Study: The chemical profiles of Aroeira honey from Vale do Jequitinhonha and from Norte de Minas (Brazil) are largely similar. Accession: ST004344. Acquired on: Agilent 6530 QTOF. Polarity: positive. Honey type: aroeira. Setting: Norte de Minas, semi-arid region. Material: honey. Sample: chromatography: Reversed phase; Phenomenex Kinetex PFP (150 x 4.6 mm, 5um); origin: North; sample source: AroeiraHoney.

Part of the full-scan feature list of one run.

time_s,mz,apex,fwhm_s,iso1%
446,305.115,1.1e3,6,-
446,219.051,1.1e3,5,-
446,114.950,1.0e3,3,-
447,126.965,1.3e3,7,-
447,135.080,1.0e3,25,-
447,265.027,1.0e3,5,-
447,122.057,1.0e3,5,-
447,395.181,3.0e3,3,-
447,154.051,2.8e3,4,-
448,159.067,2.7e3,4,-
448,185.110,1.5e3,26,-
448,222.113,1.3e3,5,-
448,176.107,4.3e3,4,-
449,109.944,1.5e3,4,-
449,429.241,1.0e3,25,-
449,179.072,2.0e3,12,-
449,353.304,1.2e3,28,-
449,261.044,1.1e3,5,-
450,365.104,1.2e3,4,-
450,325.271,1.1e3,14,-
450,158.997,1.0e3,3,-
450,135.044,1.2e3,18,-
451,322.129,1.6e3,5,-
451,189.076,1.3e3,7,-
451,273.184,1.2e3,18,-
452,146.061,2.5e3,5,-
452,308.113,1.4e3,3,-
452,126.950,1.2e3,28,-
452,189.079,9.5e2,5,-
452,313.129,4.3e3,5,23
452,289.120,1.5e3,4,-
452,313.175,1.1e3,8,-
452,120.908,1.0e3,7,-
453,322.201,3.5e3,5,-
453,220.134,2.5e3,5,-
453,170.997,1.5e3,7,-
453,441.297,1.2e3,15,-
453,216.979,1.0e3,15,-
454,152.980,1.7e3,21,-
454,365.106,1.2e3,6,-
454,137.060,2.9e3,4,-
454,165.055,2.0e3,5,-
454,281.100,1.7e3,6,-
454,310.095,1.7e3,11,-
454,502.192,1.4e3,9,-
454,327.108,1.1e3,5,-
454,392.288,1.0e3,17,-
454,591.123,1.0e3,6,-
455,365.135,1.0e3,7,-
455,105.034,9.9e2,24,-
455,581.094,9.9e2,4,-
455,140.986,9.8e2,11,-
455,279.159,1.8e3,20,-
455,382.147,1.2e3,20,-
455,351.084,9.7e2,7,-
456,123.099,1.2e3,30,-
456,391.206,1.1e3,10,-
456,136.076,3.3e3,5,-
457,134.097,1.8e3,5,-
457,134.893,1.4e3,12,-
458,153.139,2.7e3,33,-
458,298.099,1.5e3,4,-
458,392.284,1.0e3,6,-
458,138.964,1.6e3,18,-
458,216.122,1.2e3,10,-
459,136.062,2.4e3,3,-
459,202.087,1.5e3,4,-
459,291.135,2.6e3,4,-
459,341.266,1.1e3,24,-
459,492.145,1.1e3,4,-
459,166.957,1.1e3,4,-
459,129.055,9.9e2,6,-
460,122.053,1.3e3,19,-
460,365.109,1.0e3,4,-
460,315.154,1.0e3,4,-
460,391.285,3.0e3,81,-
460,402.114,1.1e3,9,-
461,118.918,3.6e3,4,-
461,381.144,3.3e3,67,-
461,398.180,1.8e3,4,-
461,208.099,1.4e3,4,-
461,374.179,1.1e3,6,-
461,185.110,9.6e2,4,-
461,281.136,2.2e3,5,-
461,400.197,1.3e3,5,-
461,194.117,1.2e3,6,-
462,312.145,2.5e3,10,-
462,396.100,1.2e3,3,-
462,162.093,9.6e2,10,-
462,389.178,1.3e3,7,-
462,109.944,1.1e3,3,-
463,121.100,1.3e3,10,-
463,140.955,1.2e3,6,-
463,255.267,9.6e2,10,-
464,238.144,3.2e3,5,23
464,150.092,1.4e3,11,-
464,273.186,9.6e2,9,-
464,196.097,1.9e3,11,-
464,313.169,1.2e3,3,-
465,294.135,3.5e3,10,26
465,120.954,1.6e3,4,-
465,441.801,1.2e3,31,-
465,239.145,1.1e3,9,-
465,217.108,1.1e3,4,-
465,179.070,3.3e3,12,-
466,162.055,3.4e3,4,-
466,208.097,1.2e3,11,-
466,309.098,3.1e3,6,-
466,116.931,1.5e3,5,-
466,365.103,1.1e3,7,-
466,126.951,9.5e2,6,-
467,262.135,2.6e3,11,-
467,265.024,1.7e3,17,-
467,290.139,1.5e3,5,-
467,351.079,1.4e3,18,-
467,146.061,1.7e3,6,-
467,165.055,1.6e3,3,-
467,135.080,1.1e3,9,-
467,201.103,1.1e3,4,-
467,376.080,1.1e3,4,-
468,320.185,1.4e3,3,-
468,367.151,1.3e3,5,-
468,158.154,9.6e2,8,-
468,247.109,2.7e3,5,-
469,225.111,1.1e3,4,-
470,152.982,1.5e3,21,-
470,244.942,2.1e3,96,-
470,261.175,9.6e2,2,-
471,289.094,1.3e3,4,-
471,253.110,1.2e3,5,-
471,134.943,1.1e3,34,-
472,175.086,1.7e3,6,-
472,225.107,9.9e2,2,-
473,351.081,1.5e3,30,-
473,116.933,1.3e3,5,-
473,124.964,1.1e3,7,-
473,133.928,2.0e3,82,-
473,338.144,1.4e3,9,-
473,151.026,1.1e3,4,-
474,275.110,2.5e3,16,-
474,231.122,2.3e3,6,-
474,303.150,1.1e3,3,-
474,162.113,9.6e2,3,-
475,146.061,2.2e3,6,-
475,166.958,9.6e2,14,-
476,319.130,3.7e3,17,-
476,240.943,3.0e3,97,-
476,313.176,1.0e3,17,-
476,121.086,9.7e2,5,-
476,273.182,1.1e3,11,-
476,127.035,1.0e3,4,-
477,144.066,1.4e3,3,-
477,120.907,1.3e3,4,-
477,391.208,1.3e3,8,-
477,217.110,1.2e3,4,-
477,371.168,2.3e3,4,-
477,359.122,1.8e3,4,-
477,479.167,1.5e3,4,-
477,245.088,1.3e3,3,-
478,240.062,3.9e3,5,15
478,108.057,3.7e3,4,-
478,349.140,3.2e3,9,25
478,387.162,2.8e3,4,-
478,149.059,2.7e3,11,-
478,429.135,1.3e3,3,-
478,141.003,1.1e3,14,-
478,108.079,1.0e3,18,-
478,107.049,3.6e3,4,-
478,234.044,3.5e3,4,-
478,360.106,3.4e3,9,24
478,218.079,2.5e3,5,-
478,119.048,1.8e3,4,-
478,501.157,1.5e3,4,-
478,285.993,1.3e3,3,-
478,332.019,9.9e2,3,-
479,120.057,2.7e3,4,-
479,117.058,2.3e3,3,-
479,279.158,2.0e3,5,-
479,138.091,1.6e3,4,-
479,365.108,1.5e3,7,-
479,160.111,1.4e3,7,-
479,320.132,1.0e3,17,-
479,310.128,2.1e3,13,-
479,144.082,1.5e3,8,-
479,303.144,1.4e3,10,-
479,551.229,1.2e3,6,-
479,140.957,1.2e3,20,-
479,185.109,9.6e2,5,-
480,323.161,3.0e3,5,29
480,107.073,2.9e3,30,-
480,315.159,2.6e3,18,-
480,310.130,1.9e3,4,-
480,305.151,1.7e3,3,-
480,314.161,2.7e3,13,-
480,149.062,2.0e3,3,-
480,363.118,1.4e3,24,-
481,223.068,1.2e3,3,-
481,943.989,1.2e3,4,-
481,126.947,1.0e3,9,-
481,231.121,2.5e3,18,-
